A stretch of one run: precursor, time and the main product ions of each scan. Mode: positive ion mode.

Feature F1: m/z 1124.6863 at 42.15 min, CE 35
ms2 = {1106.7289: 25, 1105.8649: 7, 1066.6440: 100, 1065.6777: 29, 995.6655: 6}

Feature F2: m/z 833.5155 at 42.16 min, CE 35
ms2 = {818.3282: 34, 815.6067: 31, 814.8980: 13, 810.5919: 27, 809.8116: 100, 808.9688: 45, 801.0891: 18, 759.8109: 33, 758.9207: 22, 752.9153: 19, 695.3682: 31, 670.9791: 25, 606.4568: 34, 573.4386: 62, 539.2496: 15, 456.3264: 17, 379.7740: 13, 317.2519: 17}

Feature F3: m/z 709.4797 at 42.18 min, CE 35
ms2 = {611.4672: 5, 597.4986: 100}

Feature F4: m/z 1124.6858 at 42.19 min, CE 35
ms2 = {1106.5940: 25, 1105.6227: 25, 1066.6106: 100, 1065.6189: 100, 1038.7107: 4, 995.5955: 7, 994.5571: 8}

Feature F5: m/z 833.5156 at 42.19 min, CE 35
ms2 = {815.3743: 10, 810.3401: 20, 809.6308: 100, 808.5595: 13, 801.4642: 17, 787.8524: 16, 779.5128: 11, 759.4655: 16, 758.5864: 11, 702.7626: 11, 692.1656: 9, 652.5471: 10, 634.1821: 10, 577.3908: 9, 573.4487: 45, 555.0079: 15, 317.0728: 12, 298.9584: 10}

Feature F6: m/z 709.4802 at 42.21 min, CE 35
ms2 = {691.3024: 4, 597.4297: 100}

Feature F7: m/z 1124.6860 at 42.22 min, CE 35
ms2 = {1106.6940: 23, 1105.7908: 16, 1066.6187: 100, 1065.6658: 58, 1038.5450: 4, 995.6115: 7, 994.5715: 5}

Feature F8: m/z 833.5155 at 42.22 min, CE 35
ms2 = {815.1649: 47, 810.6767: 45, 809.5407: 100, 808.1976: 38, 801.4375: 43, 759.5594: 15, 751.3628: 22, 750.6117: 12, 744.7128: 11, 742.7976: 13, 702.3851: 10, 680.3862: 11, 605.0773: 17, 573.4182: 91, 569.2817: 11, 557.2067: 13, 433.4460: 11, 317.1840: 36}

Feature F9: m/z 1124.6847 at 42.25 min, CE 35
ms2 = {1106.6632: 21, 1105.6572: 22, 1066.6324: 84, 1065.6284: 100, 995.6829: 6, 994.5331: 7}

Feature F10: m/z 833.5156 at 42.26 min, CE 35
ms2 = {825.2779: 12, 815.7947: 17, 815.0821: 48, 810.3735: 18, 809.6465: 100, 802.3171: 17, 801.5566: 43, 797.3502: 13, 784.0101: 17, 759.1911: 28, 752.1263: 11, 721.2450: 9, 720.3107: 10, 702.5701: 11, 606.1323: 10, 573.4490: 88, 572.7447: 19, 313.0970: 10}

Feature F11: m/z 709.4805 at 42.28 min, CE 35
ms2 = {597.5645: 100, 596.8216: 10}

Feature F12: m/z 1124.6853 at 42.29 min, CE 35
ms2 = {1106.6318: 25, 1105.6536: 10, 1096.6884: 4, 1066.6486: 100, 1065.6302: 46, 1038.6409: 4, 995.6160: 8}

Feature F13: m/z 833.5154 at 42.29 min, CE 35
ms2 = {815.4855: 20, 810.4927: 29, 809.6175: 77, 808.5543: 28, 802.1832: 13, 760.0612: 26, 758.9987: 31, 752.9794: 11, 751.7908: 10, 721.5787: 12, 693.9972: 12, 606.4301: 11, 605.2700: 9, 599.7947: 10, 573.5472: 100, 572.5222: 15, 555.0614: 19, 317.1797: 12}

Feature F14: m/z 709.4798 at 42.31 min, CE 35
ms2 = {597.5651: 100, 596.6639: 17}

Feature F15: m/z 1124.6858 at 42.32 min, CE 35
ms2 = {1106.6621: 23, 1105.6965: 22, 1066.6125: 93, 1065.6954: 100, 995.6425: 7, 994.6014: 8}

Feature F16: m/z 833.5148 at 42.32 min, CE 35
ms2 = {815.4479: 20, 811.4794: 12, 809.7766: 100, 808.4505: 12, 803.6122: 16, 778.4132: 9, 759.5142: 38, 721.6329: 8, 702.3914: 9, 694.9197: 10, 693.8177: 10, 688.8688: 10, 673.3942: 12, 655.1392: 10, 577.2498: 9, 573.3207: 37, 506.4474: 12, 317.3587: 16}

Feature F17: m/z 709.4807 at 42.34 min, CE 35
ms2 = {597.3962: 100}

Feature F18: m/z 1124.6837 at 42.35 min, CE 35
ms2 = {1106.6277: 24, 1105.7327: 16, 1066.5918: 100, 1065.6387: 59, 995.5846: 7}

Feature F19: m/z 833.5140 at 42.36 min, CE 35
ms2 = {819.5091: 9, 818.0464: 8, 815.7457: 17, 814.6585: 15, 810.2619: 37, 809.3708: 66, 808.6591: 11, 783.8294: 11, 759.0493: 33, 749.7412: 12, 745.4277: 12, 703.2202: 13, 688.8657: 22, 573.4536: 100, 555.2477: 11, 531.3027: 11, 333.3574: 15, 317.2689: 22}

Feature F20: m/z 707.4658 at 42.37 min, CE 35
ms2 = {613.3741: 5, 595.4774: 100, 577.3519: 4}

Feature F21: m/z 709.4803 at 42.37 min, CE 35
ms2 = {597.4828: 100, 596.5400: 8}

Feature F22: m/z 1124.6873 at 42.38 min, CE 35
ms2 = {1106.6167: 23, 1105.7070: 13, 1096.6067: 4, 1066.6117: 100, 1065.6577: 55, 995.6196: 6, 994.5289: 5}

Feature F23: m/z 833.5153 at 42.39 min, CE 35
ms2 = {816.1036: 12, 815.3088: 42, 810.5319: 26, 809.6712: 86, 801.4874: 20, 783.4995: 14, 758.8364: 27, 745.5875: 14, 734.9846: 13, 662.2519: 17, 653.3000: 30, 605.4033: 13, 573.3903: 100, 555.1259: 20, 550.4139: 12, 477.1408: 14, 317.2179: 28, 299.1852: 15}

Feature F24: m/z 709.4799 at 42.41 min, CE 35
ms2 = {597.4434: 100}

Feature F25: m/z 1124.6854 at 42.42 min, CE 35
ms2 = {1106.6318: 27, 1105.6212: 18, 1066.6760: 100, 1065.7766: 100, 995.6235: 6, 994.5898: 6}

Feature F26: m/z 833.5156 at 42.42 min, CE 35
ms2 = {815.4317: 55, 814.2768: 17, 811.3712: 15, 809.8157: 100, 808.3696: 17, 803.4736: 17, 802.4761: 27, 789.1921: 16, 786.9456: 24, 758.9610: 45, 752.0268: 17, 735.5566: 20, 721.5970: 18, 702.7468: 58, 689.0325: 23, 573.4190: 81, 555.4586: 16, 554.7826: 32}

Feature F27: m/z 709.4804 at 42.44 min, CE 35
ms2 = {597.4238: 100}

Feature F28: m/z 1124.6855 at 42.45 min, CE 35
ms2 = {1106.6479: 25, 1105.7264: 13, 1096.6052: 4, 1066.6394: 100, 1065.6074: 49, 995.6162: 7, 994.6383: 4}

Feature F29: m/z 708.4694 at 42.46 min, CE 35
ms2 = {690.4084: 9, 614.7829: 5, 610.3248: 6, 596.4921: 100, 595.7094: 30, 528.9731: 4, 522.4538: 6, 429.3766: 4, 342.3276: 4}

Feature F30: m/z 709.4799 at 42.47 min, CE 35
ms2 = {611.4018: 4, 597.4871: 100, 596.4825: 5}

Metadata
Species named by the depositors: Brassica oleracea var. capitata
Instrument: LTQ-FT (Thermo Fisher Scientific)
Run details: organism: Brassica oleracea var. capitata; cultivar: Kinkei201gou; tissue: leaf
Study: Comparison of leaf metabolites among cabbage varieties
